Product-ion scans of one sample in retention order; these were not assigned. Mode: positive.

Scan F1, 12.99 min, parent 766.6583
strong (>30%): 766.6566 500.3937
medium (5-30%): 502.4105 763.6262 501.3990 503.4149 236.1511 762.6345 762.5354 763.4751 764.6347 763.5197 225.0776 485.4048

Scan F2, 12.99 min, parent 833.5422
strong (>30%): 833.5411 830.5790 277.1054 295.1184
medium (5-30%): 346.1664 829.5776 831.5820 249.1116 296.1271 318.1750 221.0896 476.2960 300.1562 250.1233

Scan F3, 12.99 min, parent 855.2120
strong (>30%): 855.2079
medium (5-30%): 355.0695 356.0713 853.5688 371.1013 217.1038 359.0269 357.0705 300.0632 851.5571 285.0138 372.1071 445.1165 281.0509

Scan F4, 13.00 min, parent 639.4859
strong (>30%): 225.0762
medium (5-30%): 197.0809 467.3349 207.0685 151.0745 179.0724 355.2080 226.0799 468.3390 133.0627 243.0879 264.1270 227.0827 469.3322

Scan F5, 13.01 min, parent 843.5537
strong (>30%): 565.2457 503.2457 843.5535 566.2484 504.2479
medium (5-30%): 521.2556 346.1656 782.5525 783.5603 567.2495 300.1595 670.4306 505.2509 522.2586

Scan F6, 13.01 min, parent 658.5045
strong (>30%): 225.0758 658.5007 489.3177 549.3394 207.0653 601.4442 656.4835
medium (5-30%): 377.1920 179.0694 437.2125 467.3363 161.0588 550.3423 189.0536

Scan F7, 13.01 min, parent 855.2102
strong (>30%): 855.1996 217.1031 372.1030
medium (5-30%): 371.1001 355.0735 299.0640 373.1005 356.0673 130.1612 446.1208 853.5664 285.0137 215.1216 818.1918

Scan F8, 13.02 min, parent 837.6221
strong (>30%): 565.2439 503.2437 346.1639
medium (5-30%): 521.2528 782.5510 300.1584 364.1732 670.4229 347.1641 328.1566 783.5558 834.5448 730.4470 318.1682

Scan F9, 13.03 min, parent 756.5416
strong (>30%): 756.5374
medium (5-30%): 320.1498 302.1385 584.3885 696.5122 585.3956 122.0958 472.2661 644.4111 256.1344 246.1476
weak (<5%): 321.1535 165.0535 645.4100

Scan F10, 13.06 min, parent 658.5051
strong (>30%): 225.0769 658.5024 489.3192 601.4447 207.0661 549.3412
medium (5-30%): 546.3773 377.1945 179.0706 161.0597 602.4481 189.0544 490.3219 434.2513

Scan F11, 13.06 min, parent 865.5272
strong (>30%): 591.2615 592.2648 587.2283 593.2751
medium (5-30%): 865.5204 533.2533 588.2223 146.1185 543.2344 591.3384 346.1656 305.1465 497.2384 863.5732

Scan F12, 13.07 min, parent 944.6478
strong (>30%): 942.6359 941.7125 941.6395 942.7292 122.0972 146.1175 887.5848 519.2346 581.2302 291.1203 884.6229 217.0988 609.2673 940.6724

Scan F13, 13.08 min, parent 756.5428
strong (>30%): 756.5363 320.1497
medium (5-30%): 696.5133 584.3906 644.4109 274.1430 302.1382 697.5159 256.1323
weak (<5%): 321.1517 585.3906 472.2645 645.4148 228.1383

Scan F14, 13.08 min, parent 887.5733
strong (>30%): 887.5652 591.2580 609.2675 592.2598
medium (5-30%): 531.2365 610.2715 549.2450 559.2314 608.2593 550.2504 593.2623 869.5552 560.2332 532.2399

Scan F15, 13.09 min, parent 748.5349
strong (>30%): 748.5266 320.1488 688.5038
medium (5-30%): 233.0850 274.1398 576.3810 709.3803 251.0908 562.4029 689.5004 211.0606 450.2841 302.1411 711.3755

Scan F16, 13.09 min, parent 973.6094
strong (>30%): 973.6003 609.2671 651.2780 608.2551
medium (5-30%): 652.2822 887.5596 549.2402 610.2695 593.2745 591.2518 889.5711 608.3429 607.2504 969.7280

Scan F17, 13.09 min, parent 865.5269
strong (>30%): 591.2585 593.2744 592.2619
medium (5-30%): 587.2245 865.5231 588.2202 533.2485 862.5880 863.5844 543.2290 428.1871 128.1042 862.6695
weak (<5%): 531.2337

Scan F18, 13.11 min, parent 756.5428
strong (>30%): 756.5345
medium (5-30%): 320.1475 696.5106 644.4072 584.3885 274.1429 256.1310
weak (<5%): 697.5153 302.1377 321.1524 472.2630 645.4089 501.3122 585.3910

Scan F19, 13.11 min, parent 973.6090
strong (>30%): 609.2639 973.6013 651.2758 608.2598 591.2543 610.2643
medium (5-30%): 652.2744 607.2486 887.5609 971.6650 695.3029 888.5587 650.2715 550.2357

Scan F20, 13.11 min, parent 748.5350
strong (>30%): 748.5250 320.1446
medium (5-30%): 746.5424 688.5024 710.3839 562.4096 205.0848 709.3784 251.0891 146.1175 576.3827 358.2192 689.5123 294.2028

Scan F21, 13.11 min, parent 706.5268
strong (>30%): 706.5192 594.3873
medium (5-30%): 436.2651 446.3398 216.1414 438.2808 362.2009 703.4987 448.3333 704.4880 548.3823 550.4053 177.0838 472.3667

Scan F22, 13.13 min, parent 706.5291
strong (>30%): 706.5212
medium (5-30%): 704.5019 703.4948 367.2524 446.3399 594.3910 187.1500 362.1977 498.3726 383.2308 177.0863 337.2248 500.4022 492.3397

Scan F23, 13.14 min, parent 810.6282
strong (>30%): 535.2696 534.2593 536.2734
medium (5-30%): 810.6295 533.2546 537.2779 661.4706 807.5514 162.1145 506.3837
weak (<5%): 656.3123 280.0989 807.6151 808.6479

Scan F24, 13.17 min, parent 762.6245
strong (>30%): 762.6227 236.1488 500.3935 758.5432 760.6032 502.4139 759.5463 649.3741 651.4155
medium (5-30%): 503.4214 144.1008 499.3691 650.4070 474.3759

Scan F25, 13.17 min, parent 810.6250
strong (>30%): 535.2693 534.2625 536.2702
medium (5-30%): 810.6235 533.2540 537.2830 808.6762
weak (<5%): 461.2256 808.5948 462.2322 507.2702 225.1421 535.3969 342.2773

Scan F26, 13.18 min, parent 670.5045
strong (>30%): 670.4982
medium (5-30%): 558.3742 559.3740 446.2430
weak (<5%): 283.2734 668.6336 206.8365 629.3829 209.1482 177.0930 447.2496 552.7693 109.1019 365.1562

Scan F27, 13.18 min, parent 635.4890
strong (>30%): 633.4211 353.2292 633.4793 170.1135 632.5448 633.5502 296.1835 632.4345 631.4297 354.2318 593.4380

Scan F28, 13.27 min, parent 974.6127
strong (>30%): 974.6080 609.2712 608.2578 651.2791 610.2738 887.5667
medium (5-30%): 591.2656 888.5715 652.2858 607.2579 650.2649 592.2596 651.3393 929.5974

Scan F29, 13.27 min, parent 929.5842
strong (>30%): 929.5772 651.2810 609.2676 652.2825 869.6152
medium (5-30%): 608.2686 653.3221 675.4855 591.2564 563.3678 653.1767 870.6256 654.1801 565.2523

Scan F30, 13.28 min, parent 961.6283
strong (>30%): 958.6566 961.6199 959.6584
medium (5-30%): 349.1288 321.1316 898.6321 957.6432 331.1149 406.1896 609.2650 303.1220 388.1733 377.1935 378.1972

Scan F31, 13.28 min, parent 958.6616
strong (>30%): 958.6562 349.1272 956.6382
medium (5-30%): 350.1362 899.6385 388.1746 331.1121 898.6324 896.6138 303.1199 423.1987 608.2586 406.1819 285.1149

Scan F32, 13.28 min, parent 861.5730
strong (>30%): 861.5688
medium (5-30%): 803.5630 311.1130 351.1080 293.0984 859.5009 691.4383 265.1063 220.1062 801.5396 309.0961 802.5479 858.7014 247.0958

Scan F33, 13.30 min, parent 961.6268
strong (>30%): 961.6228 958.6599 959.6619 349.1287
medium (5-30%): 303.1230 957.6190 367.1389 321.1322 899.6376 350.1317 957.6578 405.1910 898.6332 423.2051

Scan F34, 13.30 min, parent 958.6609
strong (>30%): 958.6588 349.1283 956.6461
medium (5-30%): 406.1855 331.1189 902.6146 321.1315 342.1750 350.1280 619.2968 898.6345 303.1239 849.5053 423.2020

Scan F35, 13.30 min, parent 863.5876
strong (>30%): 863.5896 861.5690 311.1170
medium (5-30%): 591.2557 801.5505 312.1176 367.1822 802.5539 861.6441 333.0921 265.1053 241.0860 351.1134 860.6109

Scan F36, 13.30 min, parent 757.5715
strong (>30%): 757.5690
medium (5-30%): 645.4462 515.3787 754.6927 320.1471 432.2374 502.4409 431.2535 646.4534 403.2551 516.3834 544.3569 176.1462 475.4164

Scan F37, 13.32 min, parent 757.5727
strong (>30%): 757.5721
medium (5-30%): 515.3826 645.4459 431.2547 432.2422 516.3777 646.4527 754.6764 755.6931 544.3611
weak (<5%): 533.3214 433.2514 502.4365 563.4012

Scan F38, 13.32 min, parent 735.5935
strong (>30%): 735.5970 391.2581 521.3956
medium (5-30%): 733.5514 732.5897 502.4460 279.1363 146.1166 474.3742 100.1121 475.3931 651.5271 147.1181 409.2715

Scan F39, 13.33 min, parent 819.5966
strong (>30%): 815.5734 536.2743 816.5762 537.2781 817.5794 535.2655
medium (5-30%): 538.2739 819.6016 449.2360 761.6117 534.2636 817.7327 509.2671 435.2589

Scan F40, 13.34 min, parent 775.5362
strong (>30%): 775.5349
medium (5-30%): 663.4058 664.4077
weak (<5%): 715.5228 285.0940 551.2798 773.6301 267.0836 772.5652 552.2820 279.1254 719.4642 773.6155 335.2139

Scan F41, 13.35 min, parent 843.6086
strong (>30%): 843.6038 503.2436
medium (5-30%): 565.2440 783.5873 305.1492 521.2565 601.4147 504.2484 671.4596 537.3450 840.6760 841.6434 539.2208 566.2488

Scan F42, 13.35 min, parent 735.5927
strong (>30%): 735.5954 502.4467 474.3806 733.5787 236.1542 496.3634 733.5327 521.3948 392.2641 391.2657
medium (5-30%): 733.4923 456.3672 733.4473 251.1337

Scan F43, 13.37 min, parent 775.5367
strong (>30%): 775.5342
medium (5-30%): 663.4091 664.4078 267.0867 285.0950 221.0764
weak (<5%): 665.4229 514.4127 718.5388 719.4676 773.5707 551.2795 249.0766 335.2184

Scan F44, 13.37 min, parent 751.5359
strong (>30%): 751.5341
medium (5-30%): 495.2967 497.3070 709.3776 523.3248 496.2887 502.4456 524.3246
weak (<5%): 711.3709 184.1345 749.6169 469.2808 571.4766 748.6363

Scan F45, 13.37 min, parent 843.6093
strong (>30%): 843.6044
medium (5-30%): 565.2452 783.5891 521.2541 731.4776 566.2407 504.2485 784.5896 840.6825 841.6241 503.2473 564.2295 839.5658 505.2469

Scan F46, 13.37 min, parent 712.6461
strong (>30%): 712.6404 710.5920 474.4118 710.5076
medium (5-30%): 502.4466 475.4167 488.4291 432.2202 709.5389 503.4585 144.1001 269.1863 446.3508 490.4229

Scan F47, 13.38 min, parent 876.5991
strong (>30%): 873.6169 876.5884 872.6057 323.1148 594.2773 593.2682 874.6287 420.2000 305.1032
medium (5-30%): 595.2821 815.5651 535.2600 817.5828 760.5073

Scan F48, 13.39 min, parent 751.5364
strong (>30%): 751.5355
medium (5-30%): 495.2934 497.3090 523.3256 496.2999 469.2767
weak (<5%): 711.3790 313.2731 498.3196 709.3782 748.6038 243.0846 503.4381 749.5214

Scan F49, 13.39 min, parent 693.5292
strong (>30%): 693.5294
medium (5-30%): 691.4590 411.2771 481.2594 528.2584 527.2489 147.1187 483.2837 458.3913 493.2621 203.1846 530.2484 690.5658 413.2837

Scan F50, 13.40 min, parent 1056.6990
strong (>30%): 1056.7037
medium (5-30%): 331.1191 996.6728 477.2572 444.1990 570.3333 426.1892 1052.8309 334.1755 381.1887 446.1961 408.1792 777.4537
weak (<5%): 352.1794

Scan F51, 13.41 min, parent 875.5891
strong (>30%): 875.5872 872.6187 593.2745 873.6251 323.1135 305.1025
medium (5-30%): 594.2774 815.5660 533.2547 871.5733 592.2695 816.5696 534.2563 259.0984

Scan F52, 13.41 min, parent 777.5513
strong (>30%): 775.5328 777.5479
medium (5-30%): 267.0872 663.4092 665.4182 285.0945 221.0808 605.4098 717.5251 664.4073 249.0716 554.2936 239.0902 286.0986

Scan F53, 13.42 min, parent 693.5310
strong (>30%): 693.5267
medium (5-30%): 691.4622 527.2539 411.2679 481.2768 529.2479 483.2683 691.6367 528.2530 412.2732 495.2568
weak (<5%): 171.0211 690.5312 689.9772

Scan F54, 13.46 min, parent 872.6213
strong (>30%): 323.1133 872.6178 593.2747 592.2659 305.1019 533.2543 815.5667
medium (5-30%): 594.2786 277.1058 324.1159 816.5620 870.6037 259.0975 362.1601

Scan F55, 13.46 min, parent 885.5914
strong (>30%): 885.5858 607.2883 591.2572 592.2623 606.2811 609.2743 608.2906
medium (5-30%): 533.2532 531.2402 559.2289 547.2646 549.2562 610.2758 548.2626

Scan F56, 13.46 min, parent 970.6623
strong (>30%): 970.6563
medium (5-30%): 910.6321 418.1862 419.1902 609.2660 911.6493 400.1762 402.1918 354.1704 968.7197 913.6706 372.1778 217.1000 336.1620

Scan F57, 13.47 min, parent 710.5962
strong (>30%): 710.5922
medium (5-30%): 474.4137 475.4186 446.3500 460.3965 500.3841 428.3408 502.4548 461.3970 488.4361 147.0795 482.3949 707.6247 166.0736

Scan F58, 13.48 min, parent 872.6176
strong (>30%): 593.2734 323.1118 872.6140 305.1013 594.2755 592.2643 533.2536
medium (5-30%): 815.5596 277.1054 870.6020 812.5939 287.0930 816.5637 324.1145

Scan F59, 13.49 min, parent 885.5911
strong (>30%): 607.2892 885.5842 606.2794 608.2888 591.2545
medium (5-30%): 609.2691 547.2669 610.2677 533.2487 592.2596 531.2321 882.5870 534.2516 548.2632

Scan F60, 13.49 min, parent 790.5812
strong (>30%): 790.5769
medium (5-30%): 788.6365 678.4435 787.6174 548.4011 577.3806 677.4290 323.1096 787.6944 133.1034 333.2072
weak (<5%): 521.3109 496.3019 277.1042

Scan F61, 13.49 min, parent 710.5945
strong (>30%): 710.5883
medium (5-30%): 474.4149 502.4482 406.1662 236.1559 460.3957 489.4359 707.6398 488.4338 708.7431 571.4843 707.5682
weak (<5%): 307.0979 708.4517

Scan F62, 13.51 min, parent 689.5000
strong (>30%): 689.4976 687.5145
medium (5-30%): 577.3700 465.2437 390.2196 578.3711 686.5511 389.2355 575.4589 668.5226 175.9350 466.2371 429.3777 326.2077

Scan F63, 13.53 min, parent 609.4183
strong (>30%): 609.4172
weak (<5%): 460.2344 607.6124 607.5704 441.2293 606.4294

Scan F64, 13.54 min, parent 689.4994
strong (>30%): 689.4974
medium (5-30%): 577.3723 465.2443 687.5190 389.2364 687.4636 467.2479 466.2561 578.3694 579.3770 685.5635 686.3644
weak (<5%): 443.4160 340.2112

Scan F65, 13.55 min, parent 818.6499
strong (>30%): 814.5710 536.2734 815.5745 535.2688 537.2767
medium (5-30%): 816.5745 534.2626 818.6466
weak (<5%): 538.2800 462.2366 508.2795 448.2250 550.3996 447.2186

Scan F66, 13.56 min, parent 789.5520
strong (>30%): 789.5460
medium (5-30%): 279.0848 786.5872 787.5897 677.4213 729.5261 730.5269 678.4341 617.4008 297.0981 565.2953
weak (<5%): 235.0947 207.1024 618.4011

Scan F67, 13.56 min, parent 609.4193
strong (>30%): 609.4161
medium (5-30%): 441.2313 606.4739 369.2103
weak (<5%): 370.2273 606.4257 607.3953

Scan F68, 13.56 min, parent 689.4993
strong (>30%): 689.4922
medium (5-30%): 577.3734 465.2431 388.2247 389.2335 687.5111 447.2275 225.1058 578.3707 521.3096 390.2427 466.2515
weak (<5%): 241.1117 533.3774

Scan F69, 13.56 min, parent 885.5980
strong (>30%): 885.5961 607.2888 606.2814 608.2935
medium (5-30%): 591.2563 122.0963 609.2818 547.2613 610.2696 284.1663 531.2315 533.2559 374.1626 549.2520

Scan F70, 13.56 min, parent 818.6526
strong (>30%): 536.2719 814.5713 535.2677 815.5742 537.2766
medium (5-30%): 816.5782 818.6469 534.2585 538.2778 550.4140
weak (<5%): 392.2755 463.2419 535.3962 462.2355

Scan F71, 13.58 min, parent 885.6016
strong (>30%): 885.6111 607.2924 608.2911 606.2794 374.1637
medium (5-30%): 547.2722 122.0936 712.4661 123.1026 591.2640 328.1522 392.1692 772.4860 592.2585

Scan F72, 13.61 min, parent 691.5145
strong (>30%): 691.5134
medium (5-30%): 689.4948 579.3867 577.3748 580.3902
weak (<5%): 467.2613 688.5058 581.3759 465.2542 468.2728 482.2805 122.0922 685.7061 450.2359

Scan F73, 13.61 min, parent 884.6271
strong (>30%): 884.6268 607.2916
medium (5-30%): 608.2952 374.1607 606.2882 609.3028 824.5981 122.0947 712.4809 547.2761 773.4937 284.1621 429.0975 591.2558

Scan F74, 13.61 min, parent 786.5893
strong (>30%): 279.0882 786.5884 729.5328 297.0979 617.4035 677.4249
medium (5-30%): 235.0975 207.1027 261.0761 730.5317 674.4725 280.0919 217.0861 678.4257

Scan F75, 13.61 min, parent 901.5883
strong (>30%): 901.5871 623.2866 622.2822
medium (5-30%): 624.2927 607.2609 591.2542 592.2589 899.6083 608.2635 563.2615 621.3069 536.2389 605.2734 626.2161

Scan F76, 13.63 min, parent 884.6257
strong (>30%): 884.6218 607.2931
medium (5-30%): 374.1608 606.2834 608.2938 824.6033 328.1543 547.2740 881.6065 392.1718 591.2656 302.1786 375.1649 122.0974

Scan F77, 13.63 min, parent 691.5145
strong (>30%): 691.5117 689.4980
medium (5-30%): 579.3848 577.3679 580.3881 688.5194 465.2428
weak (<5%): 578.3752 467.2572 468.2656 311.0710 434.1586 466.2466 408.3021

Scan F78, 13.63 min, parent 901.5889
strong (>30%): 901.5866 623.2849 899.6055 622.2802
medium (5-30%): 624.2865 563.2627 591.2634 621.3040 605.2660 620.3003 608.2529 561.3009 564.2799 626.2322

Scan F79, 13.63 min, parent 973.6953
strong (>30%): 973.6938 970.6566 971.6601 651.2769 609.2692 608.2622
medium (5-30%): 887.5734 400.1732 610.2734 591.2634 911.6471 401.1755 652.2740 607.2710

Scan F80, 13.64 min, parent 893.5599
strong (>30%): 539.2415 893.5585
medium (5-30%): 540.2427 615.2598 128.1069 889.5976 889.6613 891.6336 541.2411 616.2622 890.6202 319.1306 617.2819 890.1736

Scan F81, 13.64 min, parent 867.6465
strong (>30%): 593.2773 592.2699
medium (5-30%): 533.2562 594.2794 534.2581
weak (<5%): 595.2816 459.2178

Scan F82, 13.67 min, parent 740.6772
strong (>30%): 740.6749 738.6229 502.4456
medium (5-30%): 737.6091 474.3928 503.4514 738.4683 456.3683 522.4075 694.5491 502.3249 197.0987 497.1233 458.3862

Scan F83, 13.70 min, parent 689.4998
strong (>30%): 689.4996 577.3712 465.2458
medium (5-30%): 579.3827 578.3768 353.1253 466.2518 372.2300 403.2526 169.0528 467.2525 182.1444 228.0976 389.2395

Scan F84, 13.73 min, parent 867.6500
strong (>30%): 593.2802
medium (5-30%): 594.2811 592.2703 533.2560
weak (<5%): 595.2838

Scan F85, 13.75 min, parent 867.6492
strong (>30%): 593.2778 592.2690
medium (5-30%): 594.2785 533.2549 534.2561
weak (<5%): 595.2798

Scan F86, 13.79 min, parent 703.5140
strong (>30%): 703.5047 591.3821
medium (5-30%): 479.2602 592.3888 480.2679 699.4995 701.5318 367.1370
weak (<5%): 700.5310 461.2444 167.1459 594.3877 321.1248 625.2307

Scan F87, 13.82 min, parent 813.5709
strong (>30%): 535.2671 813.5602 536.2734
medium (5-30%): 534.2577 130.1607 537.2587 507.2773 811.6273 136.1095 207.0968 811.4982 217.1735 678.0034 809.5330

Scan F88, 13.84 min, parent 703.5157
strong (>30%): 703.5126
medium (5-30%): 591.3883 592.3898 479.2600
weak (<5%): 480.2686 461.2515 593.3928 367.1383 647.4485 701.5262 349.1313 594.3955 536.3276 462.2677

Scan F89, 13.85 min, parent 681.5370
strong (>30%): 388.2291
medium (5-30%): 390.2453 356.2039 327.1448 253.0722 309.1332 666.5398 389.2290 370.2245 372.2329 328.1454 678.4661 310.1393 166.0671

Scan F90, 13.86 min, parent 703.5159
strong (>30%): 703.5111
medium (5-30%): 591.3870 592.3905 479.2609
weak (<5%): 480.2660 593.3923 461.2513 405.1879 367.1362 322.1620 701.5322 462.2610 517.3142 349.1256

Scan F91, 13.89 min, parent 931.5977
strong (>30%): 931.5949 565.2469 607.2513 593.2781 885.5504 653.2956
medium (5-30%): 503.2428 566.2571 654.3001 608.2552 521.2538 843.5476 594.2818 595.2838

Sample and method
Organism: Cyanobacteria
Instrument: maXis
Preparation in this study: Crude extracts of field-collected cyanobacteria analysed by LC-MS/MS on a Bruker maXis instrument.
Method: maXis LC-MS/MS
Material: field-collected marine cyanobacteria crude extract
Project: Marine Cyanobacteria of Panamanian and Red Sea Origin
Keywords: cyanobacteria
Repository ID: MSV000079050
